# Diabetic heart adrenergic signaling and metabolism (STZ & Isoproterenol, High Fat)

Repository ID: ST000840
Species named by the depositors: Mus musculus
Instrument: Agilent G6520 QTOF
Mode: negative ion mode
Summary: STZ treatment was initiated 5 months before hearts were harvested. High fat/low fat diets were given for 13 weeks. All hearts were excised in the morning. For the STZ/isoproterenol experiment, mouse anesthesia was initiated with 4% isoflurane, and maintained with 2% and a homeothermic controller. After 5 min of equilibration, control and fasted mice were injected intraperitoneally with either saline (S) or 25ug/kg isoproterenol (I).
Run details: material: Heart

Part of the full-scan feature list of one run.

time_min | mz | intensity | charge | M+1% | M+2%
0.46 | 289.060 | 1.5e3 | - | - | -
0.67 | 247.046 | 1.6e3 | - | - | -
0.85 | 176.896 | 1.4e3 | - | - | -
1.30 | 442.136 | 1.4e3 | - | - | -
1.40 | 289.060 | 1.4e3 | - | - | -
1.55 | 211.082 | 1.6e3 | - | - | -
1.62 | 275.107 | 1.6e3 | - | - | -
1.65 | 122.969 | 5.2e3 | - | - | -
1.65 | 339.036 | 2.3e3 | - | - | -
1.67 | 347.092 | 2.9e3 | 1 | 21 | -
1.67 | 515.278 | 1.5e3 | - | - | -
1.68 | 247.043 | 5.9e3 | 1 | 15 | 40
1.68 | 345.090 | 5.8e3 | - | - | -
1.68 | 274.054 | 4.7e3 | - | - | -
1.68 | 188.940 | 3.2e3 | - | - | -
1.68 | 388.134 | 2.4e3 | - | - | -
1.68 | 433.293 | 2.2e3 | - | - | -
1.68 | 276.053 | 2.0e3 | - | - | -
1.68 | 331.104 | 1.7e3 | - | - | -
1.68 | 389.128 | 1.7e3 | - | - | -
1.68 | 489.273 | 1.6e3 | - | - | -
1.68 | 529.278 | 1.4e3 | - | - | -
1.70 | 232.926 | 4.7e3 | - | - | -
1.70 | 325.023 | 4.6e3 | 1 | 17 | 43
1.70 | 487.278 | 2.3e3 | - | - | -
1.70 | 329.095 | 2.0e3 | - | - | -
1.70 | 489.280 | 1.9e3 | - | - | -
1.70 | 472.248 | 1.7e3 | - | - | -
1.72 | 470.258 | 2.3e3 | - | - | -
1.72 | 461.270 | 1.7e3 | - | - | -
1.75 | 141.018 | 3.3e3 | - | - | -
1.75 | 407.279 | 1.5e3 | - | - | -
1.76 | 966.001 | 1.8e3 | 1 | 28 | -
1.76 | 286.910 | 1.7e3 | - | - | -
1.81 | 197.808 | 2.6e3 | - | - | -
1.83 | 433.295 | 2.6e3 | - | - | -
1.83 | 195.811 | 2.2e3 | - | - | -
1.83 | 162.839 | 1.4e3 | - | - | -
1.88 | 545.240 | 1.6e3 | - | - | -
1.90 | 489.263 | 1.6e3 | - | - | -
1.91 | 585.329 | 2.3e3 | - | - | -
1.91 | 391.290 | 1.7e3 | - | - | -
1.91 | 617.274 | 1.5e3 | - | - | -
1.93 | 390.290 | 2.3e3 | - | - | -
1.93 | 493.235 | 1.7e3 | - | - | -
1.93 | 621.319 | 1.6e3 | - | - | -
1.93 | 447.233 | 1.4e3 | - | - | -
1.95 | 543.237 | 1.7e3 | - | - | -
1.95 | 557.248 | 1.5e3 | - | - | -
1.96 | 997.014 | 5.3e3 | - | - | -
1.98 | 157.123 | 3.5e4 | 1 | 12 | -
1.98 | 59.015 | 8.2e3 | - | - | -
1.98 | 214.145 | 2.3e3 | - | - | -
1.98 | 226.180 | 2.1e3 | - | - | -
1.98 | 270.207 | 1.9e3 | - | - | -
2.00 | 242.176 | 4.9e4 | 1 | 17 | 2
2.00 | 223.134 | 3.8e3 | - | - | -
2.00 | 123.012 | 3.5e3 | - | - | -
2.00 | 350.307 | 3.0e3 | - | - | -
2.00 | 601.258 | 1.9e3 | 1 | 30 | -
2.00 | 334.312 | 1.4e3 | - | - | -
2.01 | 308.296 | 3.6e3 | 1 | 30 | -
2.01 | 352.322 | 2.1e3 | 1 | 35 | -
2.01 | 368.320 | 2.0e3 | - | - | -
2.01 | 113.061 | 1.7e3 | - | - | -
2.01 | 428.339 | 1.7e3 | - | - | -
2.03 | 389.292 | 7.4e3 | - | - | -
2.03 | 426.358 | 2.2e3 | 1 | 28 | -
2.05 | 255.233 | 3.3e4 | 1 | 17 | 2
2.05 | 727.994 | 4.2e3 | - | - | -
2.05 | 331.268 | 3.5e3 | 1 | 31 | -
2.05 | 391.288 | 2.6e3 | - | - | -
2.05 | 329.288 | 2.3e3 | 1 | 31 | -
2.06 | 996.011 | 2.3e4 | - | - | -
2.06 | 581.959 | 2.9e3 | - | - | -
2.08 | 283.265 | 4.0e4 | 1 | 21 | 3
2.08 | 417.322 | 1.3e4 | 1 | 25 | -
2.08 | 599.240 | 5.4e3 | 1 | 49 | -
2.08 | 371.067 | 2.1e3 | - | - | -
2.08 | 345.282 | 1.8e3 | - | - | -
2.08 | 563.553 | 1.6e3 | - | - | -
2.08 | 479.181 | 1.5e3 | - | - | -
2.08 | 116.963 | 1.4e3 | - | - | -
2.10 | 336.328 | 6.9e4 | 1 | 23 | 4
2.10 | 405.158 | 8.0e3 | 1 | 35 | -
2.10 | 401.327 | 7.1e3 | - | - | -
2.10 | 223.028 | 6.3e3 | 1 | 20 | -
2.10 | 297.048 | 4.7e3 | - | - | -
2.10 | 641.572 | 4.5e3 | 1 | 55 | 28
2.10 | 366.335 | 3.4e3 | 1 | 39 | -
2.10 | 165.041 | 3.0e3 | - | - | -
2.10 | 211.082 | 2.7e3 | - | - | -
2.10 | 793.312 | 2.5e3 | 1 | 68 | -
2.10 | 405.301 | 1.7e3 | - | - | -
2.10 | 359.124 | 1.6e3 | - | - | -
2.10 | 701.585 | 1.6e3 | 1 | 50 | -
2.10 | 298.047 | 1.5e3 | - | - | -
2.11 | 239.061 | 2.8e3 | - | - | -
2.11 | 403.317 | 2.6e3 | - | - | -
2.11 | 92.928 | 2.2e3 | - | - | -
2.11 | 330.919 | 1.9e3 | - | - | -
2.11 | 552.346 | 1.7e3 | - | - | -
2.11 | 257.925 | 1.6e3 | - | - | -
2.11 | 313.081 | 1.5e3 | - | - | -
2.11 | 94.926 | 1.5e3 | - | - | -
2.11 | 76.970 | 1.4e3 | - | - | -
2.13 | 108.997 | 6.2e3 | - | - | -
2.13 | 258.920 | 4.2e3 | - | - | -
2.13 | 268.802 | 3.3e3 | - | - | -
2.13 | 186.974 | 1.9e3 | - | - | -
2.13 | 420.288 | 1.7e3 | - | - | -
2.13 | 266.804 | 1.5e3 | - | - | -
2.13 | 844.607 | 1.5e3 | - | - | -
2.15 | 599.528 | 6.5e3 | 1 | 45 | 41
2.15 | 587.321 | 6.5e3 | 1 | 51 | 66
2.15 | 828.646 | 3.4e3 | 1 | 56 | -
2.15 | 247.041 | 2.1e3 | - | - | -
2.15 | 509.362 | 2.0e3 | 1 | 48 | -
2.15 | 934.701 | 1.8e3 | 1 | 71 | 58
2.15 | 501.213 | 1.8e3 | - | - | -
2.15 | 406.296 | 1.7e3 | - | - | -
2.15 | 637.217 | 1.6e3 | - | - | -
2.15 | 854.662 | 1.5e3 | 1 | 55 | -
2.16 | 393.278 | 2.3e4 | 1 | 23 | 35
2.16 | 404.304 | 4.5e3 | - | - | -
2.16 | 627.558 | 2.1e3 | 1 | 46 | 45
2.16 | 1164.265 | 2.1e3 | 1 | 115 | 102
2.16 | 1017.224 | 2.1e3 | 1 | 77 | 56
2.16 | 1015.224 | 1.8e3 | 1 | 89 | -
2.16 | 278.152 | 1.4e3 | - | - | -
2.18 | 365.247 | 5.1e3 | 1 | 21 | -
2.18 | 1163.261 | 1.7e3 | - | - | -
2.18 | 1091.239 | 1.7e3 | 1 | 93 | 61
2.18 | 737.343 | 1.5e3 | 1 | 68 | 74
2.18 | 1089.238 | 1.4e3 | 1 | 95 | -
2.20 | 402.315 | 6.8e3 | - | - | -
2.20 | 753.562 | 3.3e3 | 1 | 53 | 55
2.20 | 703.565 | 2.2e3 | - | - | -
2.21 | 679.547 | 1.8e4 | - | - | -
2.21 | 681.531 | 4.8e3 | 1 | 45 | -
2.23 | 714.635 | 4.2e3 | - | - | -
2.23 | 715.622 | 2.3e3 | 1 | 55 | -
2.23 | 705.570 | 1.6e3 | 1 | 51 | -
2.25 | 684.606 | 4.6e3 | 1 | 51 | 44
2.25 | 751.573 | 3.5e3 | 1 | 67 | -
2.25 | 739.605 | 2.8e3 | - | - | -
2.25 | 798.395 | 1.8e3 | 1 | 50 | 46
2.26 | 653.459 | 2.0e3 | 1 | 67 | 69
2.26 | 1122.021 | 1.8e3 | - | - | -
2.26 | 740.619 | 1.5e3 | - | - | -
2.28 | 677.550 | 3.0e4 | 1 | 52 | -
2.28 | 712.638 | 6.5e3 | - | - | -
2.28 | 841.967 | 4.7e3 | 1 | 20 | -
2.28 | 713.626 | 4.4e3 | - | - | -
2.28 | 938.992 | 1.4e3 | - | - | -
2.30 | 119.036 | 1.9e4 | - | - | -
2.30 | 680.548 | 8.2e3 | - | - | -
2.30 | 1159.993 | 2.3e3 | 1 | 31 | 41
2.30 | 1017.963 | 1.7e3 | 1 | 42 | 56
2.30 | 613.900 | 1.5e3 | - | - | -
2.31 | 955.974 | 5.6e5 | 1 | 20 | 34
2.31 | 982.991 | 2.1e4 | 1 | 22 | 6
2.31 | 709.942 | 7.3e3 | 1 | 18 | 36
2.31 | 991.953 | 2.9e3 | 1 | 31 | 40
2.31 | 102.976 | 2.5e3 | - | - | -
2.31 | 1112.986 | 2.2e3 | 1 | 33 | -
2.31 | 1010.005 | 1.6e3 | - | - | -
2.31 | 691.977 | 1.6e3 | - | - | -
2.33 | 441.134 | 3.9e4 | 1 | 31 | 45
2.33 | 635.211 | 5.2e3 | 1 | 50 | 60
2.33 | 321.076 | 3.2e3 | - | - | -
2.33 | 436.283 | 2.1e3 | - | - | -
2.33 | 889.963 | 2.0e3 | - | - | -
2.33 | 247.044 | 1.8e3 | - | - | -
2.33 | 503.219 | 1.6e3 | - | - | -
2.33 | 387.143 | 1.6e3 | - | - | -
2.33 | 683.514 | 1.5e3 | - | - | -
2.35 | 134.895 | 1.8e4 | - | - | -
2.35 | 116.929 | 1.7e4 | - | - | -
2.35 | 501.099 | 2.2e3 | - | - | -
2.35 | 395.097 | 1.8e3 | 1 | 33 | -
2.35 | 120.039 | 1.7e3 | - | - | -
2.35 | 633.290 | 1.7e3 | - | - | -
2.35 | 559.249 | 1.6e3 | - | - | -
2.36 | 367.245 | 2.2e4 | 1 | 26 | 35
2.36 | 519.111 | 7.6e3 | 1 | 46 | 54
2.36 | 136.892 | 6.2e3 | 1 | 14 | -
2.36 | 411.111 | 3.1e3 | - | - | -
2.36 | 117.929 | 3.1e3 | - | - | -
2.36 | 505.214 | 3.0e3 | - | - | -
2.36 | 519.215 | 3.0e3 | - | - | -
2.36 | 591.249 | 2.9e3 | - | - | -
2.36 | 461.184 | 2.8e3 | - | - | -
2.36 | 649.284 | 2.8e3 | - | - | -
2.36 | 593.256 | 2.5e3 | - | - | -
2.36 | 135.895 | 2.3e3 | - | - | -
2.36 | 723.322 | 1.8e3 | - | - | -
2.36 | 651.292 | 1.8e3 | - | - | -
2.36 | 489.213 | 1.7e3 | - | - | -
2.36 | 577.251 | 1.7e3 | - | - | -
2.36 | 707.325 | 1.6e3 | - | - | -
2.36 | 459.187 | 1.6e3 | - | - | -
2.36 | 725.326 | 1.6e3 | - | - | -
2.36 | 563.249 | 1.5e3 | - | - | -
2.36 | 765.348 | 1.5e3 | - | - | -
2.36 | 709.330 | 1.4e3 | - | - | -
2.36 | 531.225 | 1.4e3 | - | - | -
2.38 | 258.921 | 6.9e3 | - | - | -
2.38 | 325.035 | 4.0e3 | - | - | -
2.38 | 844.607 | 3.9e3 | - | - | -
2.38 | 870.622 | 3.4e3 | 1 | 75 | -
2.38 | 330.921 | 2.4e3 | - | - | -
2.38 | 92.929 | 1.9e3 | - | - | -
2.38 | 257.927 | 1.8e3 | - | - | -
2.38 | 94.926 | 1.6e3 | - | - | -
2.39 | 391.288 | 1.5e4 | 1 | 27 | -
2.39 | 405.157 | 1.3e4 | 1 | 31 | -
2.39 | 211.080 | 1.0e4 | 1 | 18 | -
2.39 | 331.268 | 9.9e3 | 1 | 31 | -
2.39 | 93.035 | 7.5e3 | - | - | -
2.39 | 59.015 | 6.1e3 | - | - | -
2.39 | 465.132 | 4.2e3 | - | - | -
2.39 | 285.099 | 3.4e3 | - | - | -
2.41 | 271.101 | 4.5e3 | - | - | -
2.41 | 289.058 | 3.7e3 | 1 | 32 | -
2.41 | 157.123 | 1.7e3 | - | - | -
2.43 | 723.497 | 2.9e3 | 1 | 43 | -
2.43 | 699.497 | 2.4e3 | 1 | 47 | -
2.44 | 996.010 | 6.9e3 | 1 | 25 | 8
2.44 | 673.481 | 3.8e3 | 1 | 41 | -
2.48 | 727.995 | 1.4e3 | - | - | -
2.49 | 195.811 | 1.4e3 | - | - | -
2.51 | 116.963 | 1.5e3 | - | - | -
2.56 | 197.808 | 1.5e3 | - | - | -
2.64 | 412.112 | 1.5e3 | - | - | -
2.66 | 255.089 | 5.3e3 | - | - | -
2.68 | 375.132 | 3.3e3 | 1 | 26 | -
2.69 | 411.109 | 6.8e3 | - | - | -
2.71 | 413.107 | 2.2e3 | - | - | -
2.96 | 248.974 | 1.7e3 | - | - | -
2.99 | 421.227 | 6.2e4 | 1 | 22 | 8
3.01 | 335.227 | 1.5e3 | - | - | -
3.03 | 207.070 | 7.6e3 | - | - | -
3.03 | 241.074 | 4.7e3 | 1 | 17 | -
3.04 | 351.221 | 2.6e3 | - | - | -
3.06 | 337.207 | 3.1e3 | - | - | -
3.06 | 381.232 | 2.5e3 | 1 | 23 | -
3.06 | 321.211 | 2.0e3 | 1 | 28 | -
3.06 | 395.248 | 2.0e3 | - | - | -
3.06 | 439.273 | 1.5e3 | 1 | 38 | -
3.07 | 307.195 | 4.2e3 | 1 | 17 | -
3.07 | 425.259 | 1.6e3 | - | - | -
3.11 | 367.223 | 2.5e3 | - | - | -
3.11 | 323.192 | 2.4e3 | 1 | 29 | -
3.11 | 411.242 | 1.7e3 | - | - | -
3.12 | 293.180 | 8.3e3 | 1 | 18 | 8
3.14 | 353.202 | 2.3e3 | - | - | -
3.16 | 309.175 | 3.1e3 | 1 | 14 | -
3.16 | 397.228 | 1.6e3 | - | - | -
3.17 | 279.164 | 4.0e3 | 1 | 12 | -
3.17 | 377.237 | 1.6e3 | - | - | -
3.22 | 349.206 | 6.0e3 | 1 | 18 | -
3.24 | 265.149 | 9.9e3 | 1 | 18 | 7
3.29 | 339.201 | 2.4e3 | 1 | 31 | -
3.31 | 134.048 | 5.7e3 | - | - | -
3.32 | 325.185 | 1.1e4 | 1 | 23 | 8
3.41 | 311.169 | 1.1e4 | 1 | 23 | 8
3.49 | 297.154 | 3.7e3 | 1 | 23 | -
3.80 | 89.025 | 1.7e3 | - | - | -
3.84 | 251.097 | 8.3e3 | 1 | 16 | -
3.92 | 312.045 | 1.9e3 | - | - | -
3.92 | 248.974 | 1.9e3 | - | - | -
3.94 | 247.042 | 1.3e4 | - | - | -
3.97 | 101.025 | 2.0e3 | - | - | -
3.99 | 245.044 | 3.2e4 | - | - | -
3.99 | 313.042 | 6.7e3 | - | - | -
3.99 | 248.045 | 1.4e3 | - | - | -
4.00 | 391.019 | 2.2e3 | - | - | -
4.02 | 443.136 | 2.1e3 | - | - | -
4.09 | 429.136 | 2.7e3 | - | - | -
4.10 | 427.129 | 2.4e3 | - | - | -
4.10 | 281.249 | 2.0e3 | - | - | -
4.12 | 246.048 | 3.0e3 | - | - | -
4.14 | 209.068 | 6.7e3 | - | - | -
4.22 | 983.991 | 1.8e3 | - | - | -
4.24 | 283.265 | 1.4e5 | 1 | 19 | 2
4.24 | 269.249 | 4.4e3 | 1 | 22 | -
4.25 | 255.234 | 9.6e4 | 1 | 19 | 2
4.29 | 297.247 | 3.2e3 | - | - | -
4.35 | 241.218 | 4.1e3 | 1 | 14 | -
4.38 | 285.100 | 1.7e3 | - | - | -
4.38 | 271.101 | 1.5e3 | - | - | -
4.47 | 208.072 | 1.5e3 | - | - | -
4.50 | 227.202 | 7.7e3 | 1 | 18 | -
4.50 | 311.297 | 1.8e3 | - | - | -
4.85 | 199.170 | 3.6e3 | 1 | 18 | -
4.87 | 194.907 | 4.8e3 | - | - | -
4.90 | 232.925 | 2.4e3 | - | - | -
5.23 | 208.935 | 1.6e3 | - | - | -
5.33 | 313.181 | 2.0e3 | 1 | 25 | -
5.43 | 171.139 | 2.4e3 | - | - | -
5.89 | 157.124 | 1.2e4 | 1 | 11 | -
6.51 | 443.133 | 1.7e3 | - | - | -
6.52 | 143.108 | 5.4e3 | - | - | -
6.57 | 271.101 | 1.5e3 | - | - | -
6.61 | 110.980 | 1.8e3 | - | - | -
6.76 | 247.044 | 2.0e3 | - | - | -
7.22 | 129.092 | 2.4e3 | - | - | -
7.29 | 270.208 | 2.1e3 | - | - | -
7.32 | 289.059 | 1.5e3 | - | - | -
7.35 | 176.046 | 2.1e3 | - | - | -
7.39 | 211.080 | 2.0e3 | - | - | -
7.55 | 211.082 | 1.9e3 | - | - | -
7.77 | 175.044 | 1.6e4 | - | - | -
7.82 | 115.077 | 4.6e3 | - | - | -
7.90 | 247.046 | 1.8e3 | - | - | -
7.90 | 116.964 | 1.5e3 | - | - | -
8.03 | 278.154 | 1.9e3 | - | - | -
8.05 | 242.177 | 4.8e4 | 1 | 16 | 2
8.51 | 228.161 | 4.9e3 | 1 | 14 | -
8.53 | 194.908 | 3.4e3 | - | - | -
8.61 | 233.002 | 1.6e3 | - | - | -
8.68 | 285.100 | 1.5e3 | 1 | 25 | -
8.75 | 121.030 | 3.4e3 | - | - | -
8.88 | 571.498 | 2.8e3 | - | - | -
9.03 | 233.044 | 1.5e3 | - | - | -
9.08 | 214.145 | 2.4e3 | - | - | -
9.41 | 304.857 | 1.7e3 | - | - | -
9.44 | 176.984 | 1.7e3 | - | - | -
9.44 | 176.046 | 1.5e3 | - | - | -
9.49 | 228.934 | 1.4e3 | - | - | -
9.52 | 286.895 | 1.5e3 | - | - | -
9.61 | 188.940 | 4.4e3 | - | - | -
9.61 | 304.860 | 1.7e3 | - | - | -
9.62 | 228.931 | 1.7e3 | - | - | -
9.64 | 122.968 | 6.3e3 | - | - | -
9.71 | 238.886 | 1.9e3 | - | - | -
9.72 | 246.899 | 3.3e3 | - | - | -
9.72 | 180.927 | 2.1e3 | - | - | -
9.86 | 194.911 | 1.9e3 | - | - | -
9.89 | 247.045 | 2.4e3 | - | - | -
9.89 | 258.849 | 1.8e3 | - | - | -
9.97 | 256.852 | 1.8e3 | - | - | -
10.01 | 232.925 | 3.2e3 | - | - | -
10.01 | 247.042 | 2.2e3 | - | - | -
10.01 | 258.921 | 1.6e3 | - | - | -
10.02 | 92.929 | 2.5e3 | - | - | -
10.04 | 194.907 | 2.4e3 | - | - | -
10.04 | 208.935 | 2.1e3 | - | - | -
10.06 | 152.884 | 1.4e3 | - | - | -
10.07 | 94.926 | 1.6e3 | - | - | -
10.14 | 198.893 | 2.2e3 | - | - | -
10.14 | 200.890 | 1.8e3 | - | - | -
10.19 | 116.965 | 3.1e3 | - | - | -
10.20 | 188.940 | 3.9e3 | - | - | -
10.20 | 194.911 | 1.5e3 | - | - | -
10.22 | 238.885 | 1.5e3 | - | - | -
10.30 | 246.899 | 2.5e3 | - | - | -
10.57 | 141.017 | 5.2e3 | - | - | -
10.65 | 405.158 | 1.6e3 | - | - | -
10.74 | 437.088 | 4.4e3 | 1 | 23 | -
10.95 | 194.911 | 1.9e3 | - | - | -
11.23 | 194.907 | 2.7e3 | - | - | -
11.28 | 442.136 | 1.6e3 | - | - | -
11.40 | 709.939 | 1.7e3 | - | - | -
11.43 | 443.132 | 2.2e3 | - | - | -
11.48 | 635.210 | 1.7e3 | - | - | -
11.86 | 247.043 | 3.7e3 | - | - | -
11.96 | 195.811 | 1.8e3 | - | - | -
12.00 | 325.027 | 2.4e3 | - | - | -
12.01 | 274.053 | 2.3e3 | - | - | -
12.03 | 197.808 | 2.2e3 | - | - | -
12.11 | 249.038 | 1.7e3 | - | - | -
12.26 | 345.090 | 2.3e3 | - | - | -
12.26 | 983.996 | 1.4e3 | - | - | -
12.34 | 116.965 | 1.7e3 | - | - | -
12.48 | 195.812 | 1.5e3 | - | - | -
13.01 | 487.282 | 1.7e3 | - | - | -
13.49 | 195.812 | 1.5e3 | - | - | -
13.55 | 461.278 | 1.6e3 | - | - | -
13.55 | 176.897 | 1.6e3 | - | - | -
13.57 | 255.233 | 1.6e3 | - | - | -
13.57 | 162.839 | 1.6e3 | - | - | -
13.62 | 443.134 | 1.4e3 | 1 | 32 | -
13.67 | 160.842 | 1.5e3 | - | - | -
13.87 | 214.914 | 1.8e3 | - | - | -
13.92 | 345.091 | 1.5e3 | - | - | -
14.28 | 736.035 | 1.4e3 | 1 | 25 | 54
14.30 | 720.060 | 1.1e4 | 1 | 25 | 46
14.30 | 619.996 | 2.1e3 | 1 | 24 | 46
14.30 | 328.045 | 2.0e3 | - | - | -
14.30 | 684.082 | 2.0e3 | 1 | 28 | -
14.30 | 408.012 | 1.8e3 | 1 | 19 | -
14.30 | 426.024 | 1.6e3 | - | - | -
14.32 | 540.055 | 2.4e5 | 1 | 18 | 4
14.32 | 662.102 | 2.3e4 | 1 | 28 | 7
14.32 | 562.037 | 2.1e4 | 1 | 20 | 6
14.32 | 578.013 | 3.9e3 | - | - | -
14.32 | 706.066 | 1.5e3 | 1 | 30 | -
14.33 | 576.031 | 1.8e3 | 1 | 26 | -
